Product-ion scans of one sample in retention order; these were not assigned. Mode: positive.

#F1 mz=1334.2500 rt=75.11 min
409.4199; 28
451.4908; 31
519.9042; 30
547.6260; 27
558.7494; 26
802.9733; 30
804.7894; 28
818.7689; 34
988.8884; 29
1010.2545; 33
1012.9868; 32
1025.0233; 53
1107.6149; 26
1178.3525; 30
1209.4938; 46
1211.1415; 35
1235.4156; 29
1260.6639; 27
1271.2211; 28
1272.4930; 40
1274.4330; 34
1277.3840; 32
1298.2760; 37
1315.3816; 59
1316.4535; 321
1317.4041; 1000
1318.2697; 30
1319.9288; 31

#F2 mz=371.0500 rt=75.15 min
106.1441; 27
128.9799; 103
135.0574; 35
147.1278; 125
161.0889; 41
195.0517; 213
202.9893; 59
204.1682; 28
233.2619; 29
234.2914; 34
237.1471; 31
241.1417; 123
243.2844; 29
244.2185; 52
252.9621; 34
258.2085; 36
259.1776; 417
269.1037; 41
287.1636; 35
295.0105; 108
309.3797; 30
311.1690; 106
313.1172; 35
325.3597; 44
329.0279; 1000
353.2066; 330
354.3572; 69
355.1250; 432

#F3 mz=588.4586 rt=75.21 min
128.0600; 59
142.0419; 324
193.0904; 48
194.9992; 61
267.1416; 78
341.1409; 70
368.0888; 47
425.4167; 66
435.2525; 62
447.4397; 152
453.3569; 91
489.2182; 160
500.3760; 81
507.5022; 83
511.4525; 72
517.4486; 53
525.4016; 138
528.3858; 199
530.4142; 130
538.4306; 48
543.3773; 57
546.4828; 109
552.4999; 173
553.4520; 183
554.4900; 103
569.5007; 74
570.5193; 1000
571.3954; 548

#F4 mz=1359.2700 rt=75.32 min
377.0837; 137
473.0297; 191
501.0646; 222
725.0071; 158
802.8649; 287
923.7325; 390
1034.9619; 302
1038.9309; 394
1055.2511; 127
1085.1041; 391
1091.2335; 298
1184.2371; 235
1231.4115; 116
1244.9258; 80
1287.1693; 288
1287.8804; 98
1289.8170; 581
1301.6742; 210
1317.4835; 326
1341.5131; 1000
1342.4615; 387
1356.3346; 181

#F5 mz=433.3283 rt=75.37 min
99.0713; 133
127.0770; 562
141.0625; 618
148.9637; 210
166.9412; 19
208.9747; 26
210.9848; 38
275.0483; 1000
289.0797; 959
293.1411; 274
307.1806; 229
319.0299; 45
320.9252; 345
321.9889; 31
322.9106; 238
323.9281; 17
345.1596; 20
373.3820; 19
375.3290; 15
397.3174; 24
405.6569; 13
414.4144; 33
415.3848; 164
416.3847; 60

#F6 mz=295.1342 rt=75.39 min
109.0067; 28
123.0767; 69
135.0670; 39
137.0938; 57
149.1042; 59
151.0527; 32
155.0618; 31
159.1281; 38
179.1344; 44
181.1424; 35
183.0982; 48
193.1038; 35
207.0611; 89
209.1523; 29
221.1646; 66
225.1252; 41
231.2398; 30
235.1002; 127
237.0447; 512
238.1352; 38
249.2581; 64
253.0808; 51
259.2503; 141
263.3010; 38
267.1285; 35
276.1747; 44
277.1342; 1000
278.1055; 71

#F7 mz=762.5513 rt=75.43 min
184.0001; 290
184.7962; 21
283.1187; 13
506.3557; 11
577.6542; 30
607.4661; 81
621.7817; 13
645.8119; 14
663.5100; 1000
664.5350; 20
688.8613; 11
702.5449; 17
704.8065; 11
717.7352; 18
726.7780; 16
727.6719; 16
743.8376; 41
744.7634; 154
745.8536; 76

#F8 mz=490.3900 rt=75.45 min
113.0968; 75
123.0625; 42
139.1072; 46
167.0892; 43
270.1650; 38
307.3017; 44
327.2627; 49
331.2787; 54
360.3296; 42
373.3179; 43
391.2930; 894
404.9767; 41
411.1628; 40
413.2921; 46
416.4790; 87
419.5100; 47
427.3550; 133
430.3521; 128
432.4660; 113
433.3125; 85
439.4308; 105
444.6602; 61
445.3997; 521
454.3320; 107
455.3156; 223
472.3195; 1000
473.3534; 535
481.3402; 68

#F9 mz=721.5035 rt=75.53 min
184.0454; 303
185.0693; 66
195.0596; 61
435.3391; 46
457.2845; 42
459.3423; 85
465.3651; 63
573.4738; 78
575.3524; 49
578.5936; 58
580.6328; 70
591.4983; 156
595.5073; 78
647.4590; 58
658.6161; 78
661.4314; 561
662.6458; 63
663.6110; 91
664.9519; 75
665.7490; 64
675.6560; 51
676.7035; 67
685.7285; 52
687.1937; 44
694.7942; 50
702.8413; 134
703.6543; 1000
704.7904; 217

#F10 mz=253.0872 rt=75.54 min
95.0851; 33
100.1118; 85
108.9261; 699
109.1007; 34
116.9675; 84
121.1009; 24
123.0799; 31
123.1164; 29
126.9366; 144
132.9624; 205
137.0953; 18
149.1318; 32
150.9550; 23
150.9728; 52
168.9832; 1000
177.1272; 25
193.0018; 18
193.0191; 18
193.1225; 18
193.1577; 20
195.0349; 58
195.1004; 32
211.0297; 169
211.1519; 35
217.1578; 32
235.1451; 27
235.1647; 34
235.2015; 21

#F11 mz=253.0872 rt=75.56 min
123.1358; 21
125.1270; 16
135.1057; 16
137.1735; 15
139.1181; 13
143.0756; 11
147.1321; 17
151.1393; 27
157.1686; 14
165.1308; 17
169.0111; 78
175.1252; 27
177.1306; 28
181.1866; 14
189.1924; 23
193.0126; 135
195.0529; 111
197.1959; 46
207.2174; 53
209.2347; 12
211.0142; 1000
211.8878; 23
217.1473; 115
235.1893; 547
236.1270; 34

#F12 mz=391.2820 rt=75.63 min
113.0829; 340
148.9784; 947
166.9549; 208
195.1490; 11
233.0578; 24
260.9845; 202
279.0957; 1000
279.8929; 21
289.2021; 11
331.2607; 11
333.3074; 14
355.2068; 14
373.3628; 114
374.2701; 22

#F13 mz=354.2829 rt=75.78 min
100.1285; 16
103.0775; 1000
175.0859; 707
335.3353; 18
336.3960; 82
337.2496; 302

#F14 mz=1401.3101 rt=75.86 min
462.4301; 63
479.5030; 64
491.4929; 63
547.7411; 116
576.6608; 72
609.3802; 114
619.6458; 74
696.7211; 96
710.4239; 68
716.7511; 70
750.9235; 61
817.1654; 93
833.9385; 67
888.0300; 99
962.9789; 84
994.9506; 132
1086.9617; 79
1168.2736; 159
1208.3685; 66
1282.8151; 92
1299.7394; 92
1341.5494; 330
1344.5295; 104
1358.6541; 104
1363.6572; 112
1383.7792; 1000
1384.5742; 534
1399.5482; 81

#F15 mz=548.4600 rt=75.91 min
95.9132; 18
97.0645; 35
100.1117; 1000
101.0595; 31
101.1152; 107
109.1006; 35
115.0747; 23
121.1003; 36
123.0796; 30
126.8538; 19
136.0952; 23
138.8473; 21
160.9613; 22
180.8614; 23
187.9410; 22
254.7275; 21
305.1373; 28
306.1418; 32
312.0713; 24
313.1332; 19
334.1272; 26
354.9335; 20
419.2159; 24
447.5386; 25
512.1370; 24
512.1856; 19

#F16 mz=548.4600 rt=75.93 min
243.0775; 55
305.1649; 114
306.2318; 206
406.3589; 54
416.3469; 86
417.3052; 81
418.3251; 147
448.4028; 149
449.3417; 721
453.2745; 76
473.6509; 74
474.5783; 74
475.4596; 231
485.3679; 133
488.3983; 252
489.4008; 112
490.5012; 107
491.4526; 67
493.3756; 73
503.4075; 130
504.4180; 64
506.4875; 67
512.5852; 89
513.4072; 193
529.6024; 112
530.4805; 1000
531.4814; 607
539.7607; 107

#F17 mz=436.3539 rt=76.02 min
100.0885; 622
123.0072; 14
306.2411; 13
322.8698; 37
324.1069; 27
324.9087; 40
337.2574; 36
373.2771; 26
374.3783; 11
376.3166; 34
377.3724; 18
378.2945; 24
379.4541; 13
391.2308; 1000
392.3016; 18
400.3076; 20
401.3091; 20
417.3587; 40
418.3647; 192
419.3521; 73

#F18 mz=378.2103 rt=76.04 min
95.0910; 67
101.1235; 107
111.1239; 97
113.1179; 132
115.0566; 111
123.0855; 147
137.0707; 84
141.0792; 83
142.1513; 69
157.1096; 97
195.1801; 68
215.1985; 86
247.2169; 65
248.2430; 81
291.3015; 64
315.2395; 155
318.2272; 198
319.2439; 63
320.3602; 74
332.3899; 114
333.2930; 124
336.3225; 90
342.2523; 85
343.2564; 159
350.1977; 81
359.4194; 187
360.3427; 1000
361.3236; 591

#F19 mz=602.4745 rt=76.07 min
142.0899; 155
156.0304; 270
244.8014; 59
265.2924; 77
288.2185; 63
339.2491; 83
374.3743; 59
413.3972; 62
420.3175; 72
429.2394; 59
498.4604; 70
503.3174; 126
517.4094; 65
521.2900; 61
528.5396; 131
539.4014; 79
542.5004; 224
543.4846; 83
544.5064; 164
557.5020; 79
558.5391; 71
566.5276; 85
567.5813; 148
568.6580; 60
584.0283; 272
584.6294; 1000
585.4243; 629
593.5181; 126

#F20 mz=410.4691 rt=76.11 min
111.1283; 31
113.1341; 33
123.1541; 87
141.1135; 35
182.8829; 32
204.1363; 44
217.0099; 166
222.1578; 38
278.2644; 45
280.3061; 72
293.2426; 31
296.3201; 41
308.3340; 32
311.3240; 64
322.2977; 33
334.3527; 30
336.3809; 36
347.4049; 31
350.2981; 201
351.2682; 39
352.2132; 111
364.3997; 67
365.3276; 84
368.4484; 77
369.2018; 76
374.4254; 94
392.3271; 1000
393.3819; 436

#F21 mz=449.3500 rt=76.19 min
85.1202; 276
99.0962; 209
100.0532; 164
101.1142; 30
141.0939; 745
142.0782; 617
143.1035; 175
148.9721; 59
151.1459; 36
289.1972; 454
290.1830; 975
291.1730; 1000
307.1594; 88
308.1680; 314
309.1767; 401
361.2969; 30
373.4377; 34
389.2050; 106
390.2565; 34
391.2880; 106
403.3789; 63
404.3477; 47
407.3948; 32
413.4727; 78
430.4374; 62
431.3868; 812
432.2715; 123
433.1389; 111

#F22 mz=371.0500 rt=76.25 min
111.0966; 56
129.0128; 194
147.0107; 194
161.0536; 37
195.0001; 229
203.1692; 49
237.1183; 43
241.1554; 191
244.1979; 39
255.1564; 32
259.1623; 606
260.2189; 35
268.2566; 34
269.0254; 43
287.2711; 36
294.9908; 122
297.2390; 39
309.3049; 39
311.1124; 134
325.2907; 46
326.3236; 32
329.0202; 1000
335.3555; 36
352.3544; 112
353.2552; 454
354.3334; 76
355.1124; 688
355.9488; 31

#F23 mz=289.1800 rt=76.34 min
106.0233; 480
107.0370; 133
109.0769; 54
124.0907; 32
149.1002; 33
161.1391; 50
162.9571; 54
171.1252; 51
173.1145; 45
179.1831; 52
189.0384; 35
203.1092; 37
205.1345; 35
211.1167; 34
224.9984; 50
227.1593; 188
228.2195; 178
229.0533; 563
229.9948; 132
231.1063; 173
243.2275; 69
243.9902; 37
247.1630; 93
253.3154; 41
261.0547; 60
271.1724; 1000
272.1277; 261
283.0674; 33

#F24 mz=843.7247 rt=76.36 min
183.9931; 1000
184.9020; 31
297.1718; 17
587.6497; 20
619.7163; 18
657.7257; 24
658.6913; 41
669.1921; 23
689.1930; 22
713.7000; 21
725.6273; 19
727.7556; 20
741.8943; 22
755.8724; 36
758.6738; 17
759.9774; 22
765.9789; 16
767.8361; 21
781.9760; 33
783.7321; 113
784.8777; 22
785.8658; 29
797.8943; 37
807.8433; 68
808.9852; 20
814.2150; 18
825.8047; 716
826.9476; 56

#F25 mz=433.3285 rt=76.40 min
85.0684; 349
99.0610; 143
122.9872; 17
127.0444; 549
141.0465; 594
148.9539; 194
167.0997; 24
208.9597; 16
210.9350; 41
275.0562; 1000
275.8426; 18
287.9151; 32
289.0887; 975
293.1600; 280
307.1478; 198
318.8814; 45
320.9233; 349
322.0098; 37
322.9160; 290
370.3372; 17
372.9569; 27
375.2715; 21
387.4461; 16
391.3641; 19
397.2831; 24
414.4030; 45
415.3392; 199
416.2347; 39

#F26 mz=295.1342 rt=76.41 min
95.1054; 35
97.1205; 44
109.0149; 36
123.0866; 107
137.0012; 71
149.1185; 71
151.1606; 38
157.0644; 41
159.1487; 54
177.1222; 36
179.1726; 44
181.0748; 31
207.0401; 100
219.1077; 40
221.1968; 46
225.1476; 34
233.2925; 32
235.0701; 147
237.0415; 759
239.1644; 32
249.1874; 115
253.1481; 93
259.2095; 163
263.2330; 32
267.2090; 74
276.2441; 33
277.1296; 1000
278.2058; 77

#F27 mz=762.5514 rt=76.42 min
100.1117; 806
124.9992; 21
184.0723; 1000
185.0758; 30
186.0768; 13
495.2634; 56
551.3253; 123
607.3879; 81
663.4526; 21

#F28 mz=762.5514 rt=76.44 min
184.0276; 309
185.0732; 23
577.5747; 20
607.4025; 87
621.5889; 13
663.5309; 1000
664.6461; 15
702.6727; 22
704.4651; 16
743.9034; 29
744.7644; 87
745.6736; 33

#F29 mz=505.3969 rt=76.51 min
226.1829; 54
259.2042; 50
269.1586; 55
271.2531; 62
273.1865; 42
279.2052; 43
311.3018; 71
319.3291; 46
321.2822; 69
361.3104; 59
375.2703; 64
393.4440; 51
411.2063; 48
431.2489; 98
443.3425; 66
445.4417; 158
447.2339; 390
459.3300; 47
460.3615; 290
461.4123; 56
463.4940; 42
469.4619; 170
470.4543; 58
477.4615; 71
487.4893; 1000
488.4652; 488
489.2776; 63
496.9504; 75

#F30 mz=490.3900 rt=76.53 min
169.1846; 46
290.2705; 62
311.2449; 44
360.3754; 65
372.3707; 42
373.3312; 65
374.3563; 45
391.2794; 1000
391.9952; 42
395.2751; 58
402.3675; 43
411.3933; 78
413.3520; 50
414.3820; 57
415.3409; 55
416.4697; 40
427.1528; 103
429.8971; 79
431.3965; 60
432.3402; 158
434.2120; 65
437.3917; 45
445.4286; 512
450.0710; 49
454.3403; 49
455.3454; 165
471.9054; 315
473.4785; 434

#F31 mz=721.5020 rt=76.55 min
184.0155; 489
185.0652; 111
329.2958; 56
463.3201; 64
479.0512; 59
485.2349; 57
489.4677; 61
491.4450; 59
517.6111; 54
519.4476; 59
552.5226; 51
561.6047; 75
577.5845; 61
591.4388; 56
595.3474; 53
605.4455; 49
645.7040; 76
646.5920; 50
647.5385; 90
661.5638; 541
663.5237; 102
664.6241; 105
665.5173; 59
676.9069; 122
685.9205; 154
687.7778; 81
703.5425; 1000
704.6625; 242

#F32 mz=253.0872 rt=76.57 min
95.0320; 14
109.0789; 15
115.1209; 13
123.0739; 40
127.0746; 14
137.1221; 27
139.0965; 16
147.0844; 29
151.0465; 27
153.1199; 13
165.0766; 20
169.0076; 107
175.1834; 16
177.1874; 19
179.1086; 28
181.2244; 14
192.9879; 155
195.0033; 236
197.1390; 28
207.1613; 61
209.0044; 22
210.2077; 52
211.0027; 1000
211.8970; 16
217.2028; 98
225.1981; 40
235.1301; 579
236.1621; 22

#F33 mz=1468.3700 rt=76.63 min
352.6819; 198
501.3865; 135
545.7727; 185
734.7830; 145
811.7303; 212
837.9429; 81
853.3048; 90
869.5552; 267
875.7877; 344
934.8689; 180
1075.7395; 138
1111.2140; 276
1178.2277; 135
1201.2039; 94
1227.1693; 214
1269.4902; 124
1334.8877; 310
1368.7281; 145
1396.0815; 246
1402.6975; 210
1415.9155; 155
1422.6666; 183
1432.6726; 383
1436.2727; 137
1450.8328; 1000
1451.5687; 354
1454.6429; 74
1465.7401; 268

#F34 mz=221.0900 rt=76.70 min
90.9520; 27
102.9520; 52
104.9676; 122
116.9676; 88
118.9832; 1000
132.9987; 53
136.9937; 25
161.0298; 511
179.0403; 197
221.0865; 792

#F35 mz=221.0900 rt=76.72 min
95.0981; 18
97.1362; 42
108.9927; 54
119.1157; 55
121.1407; 25
123.0304; 77
125.0422; 66
131.0662; 21
133.0222; 17
135.1660; 29
137.1273; 60
138.0420; 31
147.0567; 45
149.0291; 21
151.1643; 61
161.0307; 447
163.1393; 148
164.1881; 44
165.0992; 86
175.1262; 115
177.1942; 79
178.0191; 19
179.1054; 137
185.2349; 20
192.1934; 21
193.1739; 87
203.1048; 1000
204.0085; 57

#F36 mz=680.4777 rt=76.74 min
454.3582; 22
475.5358; 24
492.5162; 22
534.4795; 22
545.3474; 26
550.6233; 25
552.4230; 23
566.4250; 22
568.3864; 32
604.6760; 27
606.5294; 51
608.4959; 52
617.6607; 39
618.4765; 21
620.5328; 69
621.4548; 26
622.6088; 83
623.6503; 71
624.5481; 349
627.0369; 21
635.6623; 55
644.7152; 66
645.5831; 65
648.5459; 21
661.8894; 47
662.5639; 1000
663.5773; 275
671.9976; 21

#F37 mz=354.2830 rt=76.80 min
100.1345; 12
103.0758; 1000
175.0653; 721
175.8802; 17
335.3976; 14
336.3805; 80
337.2452; 308

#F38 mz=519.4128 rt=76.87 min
194.9581; 44
255.1428; 57
281.1904; 64
305.1518; 43
313.3456; 39
379.4100; 49
387.3028; 38
389.1969; 54
403.4197; 50
407.3157; 39
420.3827; 57
443.4076; 42
445.4192; 82
456.3832; 40
459.4099; 173
460.4557; 57
461.4514; 165
462.3851; 50
465.3023; 50
473.4427; 62
474.4185; 61
476.0432; 50
477.4775; 66
484.3323; 37
500.5021; 89
501.4351; 1000
502.4232; 225
503.2273; 86

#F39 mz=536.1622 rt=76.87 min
100.1117; 105
123.1167; 16
147.0646; 42
149.0440; 550
167.0544; 126
221.0829; 130
223.0622; 105
225.0416; 35
239.0933; 53
281.0497; 822
297.0805; 15
299.0602; 1000
302.9054; 20
320.9174; 29
322.9128; 14
326.9640; 64
341.0161; 115
344.9745; 234
355.0680; 20
358.8435; 34
359.0267; 147
415.0346; 460
417.8549; 113
433.8510; 13
434.8594; 13
451.8591; 12
476.8679; 107
503.1066; 15

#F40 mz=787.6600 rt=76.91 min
184.0030; 1000
184.9066; 20
392.3574; 15
393.3633; 34
427.4979; 13
449.4006; 18
481.4526; 23
599.6040; 21
645.6517; 14
646.7072; 24
655.5321; 14
657.5306; 46
673.7692; 19
687.8245; 22
695.8098; 15
699.6124; 21
713.6680; 18
726.0433; 26
727.6211; 88
729.6539; 14
741.7390; 20
743.8051; 29
745.0621; 18
751.7008; 27
752.8475; 15
769.0591; 65
769.7960; 556
770.7595; 61

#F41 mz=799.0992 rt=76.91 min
100.1116; 158
123.0791; 71
146.1823; 42
146.9808; 104
166.0315; 38
181.0823; 46
184.0724; 1000
246.3030; 43
271.8546; 40
314.9239; 57
389.2740; 43
414.7631; 41
428.0704; 58
429.0619; 194
435.1068; 41
475.1577; 39
509.3362; 39
547.0121; 40
701.1300; 51
739.5495; 72
781.7651; 55

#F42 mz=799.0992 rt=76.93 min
183.9880; 330
411.1435; 115
429.2214; 90
525.5458; 175
553.3301; 109
594.5432; 70
599.5477; 60
604.9760; 86
657.5878; 198
658.9036; 56
680.7617; 57
681.6989; 62
683.7567; 64
686.6565; 53
711.5664; 52
725.5624; 74
738.5242; 88
739.6163; 653
740.6431; 332
741.5677; 71
755.6425; 72
756.6494; 87
763.7048; 133
764.6350; 65
767.7512; 116
780.6694; 631
781.7990; 1000
782.7438; 65

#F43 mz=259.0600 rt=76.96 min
95.0919; 42
121.0885; 37
137.1695; 57
141.0896; 43
143.1797; 46
152.0533; 37
161.1563; 45
177.1746; 80
185.0936; 82
189.1284; 55
198.0940; 39
199.1600; 451
201.2294; 175
202.1962; 56
203.1491; 214
210.1833; 33
211.0592; 31
212.2587; 86
213.1151; 123
214.1733; 58
215.1472; 128
217.0907; 404
223.2280; 64
225.1025; 106
229.2605; 38
231.2021; 120
241.0929; 1000
242.1843; 517

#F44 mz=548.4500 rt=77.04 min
121.1384; 40
305.0951; 64
306.1551; 164
341.2885; 64
380.3192; 44
409.0563; 51
417.2268; 82
418.2570; 123
436.3332; 53
448.4531; 276
449.4044; 363
455.3993; 53
472.3259; 63
475.4765; 105
476.4810; 40
485.3979; 55
488.4468; 138
489.8497; 109
490.5870; 181
493.5733; 37
502.5082; 62
503.3099; 124
512.3434; 132
513.5144; 80
514.4392; 47
520.5601; 36
530.4056; 1000
531.4542; 373

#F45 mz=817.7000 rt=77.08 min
183.9678; 1000
185.0096; 163
185.9559; 67
277.3421; 12
518.5300; 14
632.7332; 30
645.6852; 14
646.6658; 13
671.4473; 14
677.6461; 17
687.5646; 15
697.6718; 18
713.5538; 22
719.5933; 12
729.7592; 19
755.7720; 13
757.5369; 49
758.7264; 21
759.8351; 24
763.6489; 12
768.8490; 17
771.9019; 14
773.9390; 29
781.7122; 31
782.5524; 27
799.1492; 79
799.7870; 376
800.8065; 87

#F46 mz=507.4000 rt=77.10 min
195.0636; 18
205.1468; 15
225.0150; 20
271.1358; 16
281.1725; 15
349.2581; 24
377.3337; 24
389.3750; 19
405.4346; 20
408.2962; 20
419.3732; 32
431.2925; 34
433.3302; 24
444.5341; 24
447.3445; 126
448.4477; 102
449.3220; 71
450.0976; 81
461.3252; 175
462.3789; 1000
463.2943; 36
465.4798; 19
471.3643; 83
472.4079; 22
473.3092; 22
479.4604; 26
489.4105; 657
490.4320; 62

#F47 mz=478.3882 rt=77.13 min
127.0594; 10
141.0916; 11
366.2872; 15
379.2903; 28
404.2096; 12
415.4713; 13
418.2469; 40
420.3957; 24
433.2917; 1000
434.1794; 25
443.5011; 29
460.3490; 169
461.2769; 86

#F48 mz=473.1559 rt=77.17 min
100.1115; 57
103.0748; 146
116.9674; 168
123.0814; 21
146.1933; 16
189.1214; 15
195.0346; 1000
237.0814; 353
255.1146; 30
280.7071; 20
361.1556; 65
409.3698; 16
414.2583; 18
417.2166; 105

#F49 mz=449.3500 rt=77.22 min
85.0747; 266
99.0985; 188
100.0649; 145
123.1099; 38
141.0133; 744
142.0990; 540
143.1600; 130
149.0093; 64
149.9664; 42
289.2022; 364
290.1311; 1000
291.0880; 978
307.2544; 66
308.1174; 284
309.1044; 342
319.0655; 41
349.1160; 32
361.3590; 35
375.3914; 32
389.2404; 146
391.4269; 77
403.3531; 48
407.3141; 36
413.3408; 91
421.4496; 37
431.3590; 803
432.5159; 145
433.1898; 99

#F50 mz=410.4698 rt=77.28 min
100.1118; 122
113.0925; 65
121.1641; 25
122.9770; 83
141.0904; 29
164.1940; 41
216.9826; 181
244.2312; 26
280.2513; 39
287.2274; 30
293.2832; 29
311.1791; 67
336.3328; 28
346.6961; 27
347.3375; 42
350.3521; 214
351.3192; 42
352.2686; 89
364.4496; 42
365.4252; 103
367.3753; 25
368.3951; 39
369.1794; 50
374.4069; 76
382.4620; 30
392.3649; 1000
393.3494; 402
394.3563; 30

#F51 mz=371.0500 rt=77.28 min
106.0859; 18
116.9676; 150
118.9832; 23
159.0142; 31
161.0296; 13
192.8963; 22
195.0350; 1000
252.9542; 14
268.9486; 83
295.0002; 17
310.9956; 101
329.0059; 110
353.0420; 41
371.0528; 60

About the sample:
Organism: Mus musculus
Instrument: LTQ Orbitrap Velos
This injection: method: lipidomics LC-MS/MS positive mode, LTQ Orbitrap Velos; time: 4 days; material: lung
Title: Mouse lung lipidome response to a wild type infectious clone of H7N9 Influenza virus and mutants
